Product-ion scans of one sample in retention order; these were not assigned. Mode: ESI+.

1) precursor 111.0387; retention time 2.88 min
strong (>30%): 87.004 88.025 96.006 97.028 99.014

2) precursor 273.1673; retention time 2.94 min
strong (>30%): 273.169
medium (5-30%): 133.089 166.006 177.115 187.062 193.160 198.001 208.070 208.156 214.913 229.075 244.929 248.022 249.006 254.898 255.231 257.249 267.105
weak (<5%): 191.952

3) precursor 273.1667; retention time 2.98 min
strong (>30%): 273.170
medium (5-30%): 87.913 105.065 149.092 150.045 155.879 166.994 177.023 180.879 217.160 217.993 222.916 239.128 249.019 255.126 255.168 257.249 258.916 265.230
weak (<5%): 185.096 221.186

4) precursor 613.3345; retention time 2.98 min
strong (>30%): 613.340
medium (5-30%): 207.045 245.057 261.780 273.057 292.858 299.055 329.777 444.748 445.805 448.866 457.835 467.224 572.468 594.358 595.560 596.507 606.037 610.390
weak (<5%): 157.926 446.376

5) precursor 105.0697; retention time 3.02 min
strong (>30%): 105.070
medium (5-30%): 94.188

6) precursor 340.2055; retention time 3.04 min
strong (>30%): 89.058 100.075 102.065 116.963 117.096 121.046 133.087 165.073 169.123 175.095 192.942 255.975 257.019 257.255 275.253 281.008 282.126 288.847 301.055 307.185 311.096 319.032 331.215 336.923
medium (5-30%): 101.073 155.101 258.989 275.203

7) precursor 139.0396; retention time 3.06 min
strong (>30%): 98.956 103.074 116.967 121.024

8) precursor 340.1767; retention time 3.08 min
strong (>30%): 340.176
medium (5-30%): 94.080 111.079 133.086 155.098 161.062 165.024 177.110 207.057 212.130 238.955 242.048 257.258 260.107 261.896 291.108 311.187 323.225 329.181 329.679 338.112
weak (<5%): 89.062 133.175 240.763 299.161 301.069

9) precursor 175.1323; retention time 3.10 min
strong (>30%): 99.080 106.990 140.038 152.087 175.136
medium (5-30%): 115.046 117.088 125.006 158.003 158.116 158.994 163.025

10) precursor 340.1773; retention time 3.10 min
strong (>30%): 340.177
medium (5-30%): 89.061 146.090 171.135 177.110 187.026 192.840 197.109 221.130 229.100 232.937 236.984 257.247 270.782 283.178 297.894 298.893 300.080 313.200 317.911 318.879 330.188 337.665 338.114

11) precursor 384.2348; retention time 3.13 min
strong (>30%): 89.060 90.064 97.063 102.067 120.075 133.082 155.096 177.111 187.179 188.943 194.021 197.012 197.118 199.124 218.980 243.150 244.979 258.929 281.215 296.201 318.191 320.240 374.225 382.189
medium (5-30%): 178.983 265.172 320.006 325.122 331.215 336.935 373.714 381.684

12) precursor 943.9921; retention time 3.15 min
strong (>30%): 378.773 943.991
medium (5-30%): 253.139 285.176 344.250 360.935 462.787 519.709 540.502 647.241 701.172 726.250 766.557 779.851 790.882 821.110 921.320 922.008

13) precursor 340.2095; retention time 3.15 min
strong (>30%): 80.052 89.059 102.066 124.082 133.086 164.106 194.944 199.122 221.138 225.942 243.193 257.252 309.191
medium (5-30%): 90.063 108.072 120.075 146.094 155.099 177.111 178.114 199.812 210.985 219.127 241.013 255.203 265.156 275.131 296.290 300.973 327.197 338.099

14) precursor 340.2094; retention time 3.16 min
strong (>30%): 89.059 124.079 133.084 177.110 199.124 221.138
medium (5-30%): 80.052 102.065 105.031 111.073 113.061 118.094 146.095 155.101 155.143 156.095 163.150 164.098 168.103 175.100 176.106 183.014 190.133 193.033 219.080 219.121 245.079 271.113 275.249 276.256 283.181 284.183 295.200 311.198 323.089 338.107

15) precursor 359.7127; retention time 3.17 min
strong (>30%): 89.062 102.069 104.894 124.077 129.055 133.086 134.090 144.078 163.089 175.095 177.112 185.015 188.099 189.038 195.119 196.084 199.132 204.096 210.114 232.073 232.125 233.128 251.094 253.146 254.146 263.146 318.851 329.178 330.192 337.157 337.223 340.704 341.247 351.194 353.219 354.090

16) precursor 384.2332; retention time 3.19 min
strong (>30%): 87.047 89.058 90.063 124.088 133.085 146.097 155.102 156.103 159.040 175.089 177.118 178.003 178.114 199.127 210.111 220.947 227.205 232.134 242.023 243.148 252.198 268.006 282.924 295.189 302.098 313.209 318.219 331.096 345.021 359.249 374.210 381.210

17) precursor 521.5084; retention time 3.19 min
strong (>30%): 105.033 215.123 240.815 263.075 314.951 339.021 363.955 413.937 425.278 437.483 463.262 474.008 483.281 500.493 507.993 508.495
medium (5-30%): 237.076 265.143 322.789 419.053 454.939 498.497

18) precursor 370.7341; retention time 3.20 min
strong (>30%): 89.058 112.994 165.082 166.091 177.109 199.116 210.875 230.076 232.131 243.153 253.149 263.043 288.023 288.996 306.864 318.698 331.197 362.237
medium (5-30%): 101.000 133.086 151.099 239.091 243.029 255.981 269.022 311.201 323.143 332.106 355.082

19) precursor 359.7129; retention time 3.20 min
strong (>30%): 89.059 133.084 153.085 155.101 163.079 175.095 195.127 203.108 204.081 211.057 221.139 295.186 320.262
medium (5-30%): 151.842 168.107 227.058 297.030 335.244

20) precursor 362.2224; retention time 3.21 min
strong (>30%): 89.060 133.083 199.123
medium (5-30%): 80.056 90.064 91.062 99.079 102.069 131.065 133.056 134.089 146.092 155.098 164.102 175.985 177.113 187.007 205.081 221.135 222.157 243.141 250.089 254.968 265.159 267.183 283.182 319.082 323.046 327.133 340.862 355.236

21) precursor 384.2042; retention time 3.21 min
strong (>30%): 384.204
medium (5-30%): 124.081 133.083 133.102 155.101 177.112 188.105 194.980 210.114 217.113 221.140 232.058 243.147 253.141 256.965 283.189 297.191 332.215 334.265 360.246 367.403 373.226 373.718 374.210 382.209 382.695
weak (<5%): 231.867 325.011

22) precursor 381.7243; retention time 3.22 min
strong (>30%): 89.059 133.085 166.089 177.110 232.129 331.215 362.716 373.207 373.710
medium (5-30%): 90.064 121.099 129.026 131.069 134.092 144.140 179.076 188.102 196.090 221.142 235.966 240.116 251.082 253.133 254.137 277.096 284.130 295.962 298.182 314.983 329.182 330.200 351.201 359.187 361.661 371.737 374.721

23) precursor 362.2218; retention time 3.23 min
strong (>30%): 89.059 102.070 111.072 133.084 155.096 164.104 177.114
medium (5-30%): 91.079 124.079 133.117 154.848 163.069 178.114 182.119 190.125 198.964 199.122 221.141 222.136 230.987 232.088 239.155 240.877 250.085 265.156 269.107 283.179 286.911 302.963 309.183 309.688 318.709 321.045 327.208 343.086 349.025

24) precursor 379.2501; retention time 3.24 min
strong (>30%): 102.065 115.111 123.007 133.084 166.092 175.147 188.107 210.116 213.162 223.971 232.131 248.982 295.087 311.184 318.972 331.205 339.234 340.076 347.170 351.197 362.243 362.720 363.216 370.738 373.208
medium (5-30%): 221.127 221.242 222.074 232.082 301.090 313.196 357.740

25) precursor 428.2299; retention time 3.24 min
strong (>30%): 155.096 373.725 428.230
medium (5-30%): 87.041 89.056 131.075 133.091 177.112 188.102 197.123 210.105 217.046 221.133 241.115 242.881 253.133 255.791 258.037 287.046 303.053 326.913 330.131 331.219 341.232 343.988 354.285 365.045 371.086 418.756 425.717 426.218 426.255

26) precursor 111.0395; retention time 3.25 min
strong (>30%): 87.002 88.022 91.006 97.028 99.013
medium (5-30%): 85.893 101.983

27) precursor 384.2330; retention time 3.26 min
strong (>30%): 89.060 133.084 146.093 177.112 382.702
medium (5-30%): 102.065 117.088 131.068 150.147 152.068 159.125 165.108 188.110 199.121 207.125 212.942 213.000 221.141 244.153 252.953 253.143 282.924 290.979 320.703 324.936 326.202 340.113 359.241 367.300

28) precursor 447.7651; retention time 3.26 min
strong (>30%): 89.064 97.968 131.073 133.086 134.090 144.083 146.097 166.088 177.112 184.944 187.829 188.096 192.931 195.122 210.108 221.136 227.079 243.063 251.081 255.876 263.107 265.159 298.175 312.827 313.196 323.118 327.025 355.854 377.092 377.868 394.233 414.751 414.779 425.229 439.261 440.257

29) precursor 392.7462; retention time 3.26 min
strong (>30%): 117.092 133.086 177.114 188.100 221.140 384.736
medium (5-30%): 89.058 107.068 124.079 149.021 151.184 155.103 167.038 181.056 195.113 207.053 210.111 231.029 232.137 242.912 279.159 283.062 307.063 327.175 343.181 347.259 347.989 350.382 359.200 372.174 378.317 384.186 384.225 387.998 391.180

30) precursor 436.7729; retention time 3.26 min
strong (>30%): 133.086 134.088 142.999 155.096 177.115 178.117 179.129 189.044 208.127 233.068 252.083 284.140 284.186 320.176 348.156 377.957 405.199 412.773 414.199 414.739 428.260
medium (5-30%): 89.058 145.022 208.076 241.099 253.155 256.175 258.098 276.108 277.106 383.220 415.018 415.188 415.707 416.197 422.896

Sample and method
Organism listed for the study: Homo sapiens
MS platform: maXis
Material: personal beauty product
Method: UPLC-Q-TOF maXis positive mode
Title: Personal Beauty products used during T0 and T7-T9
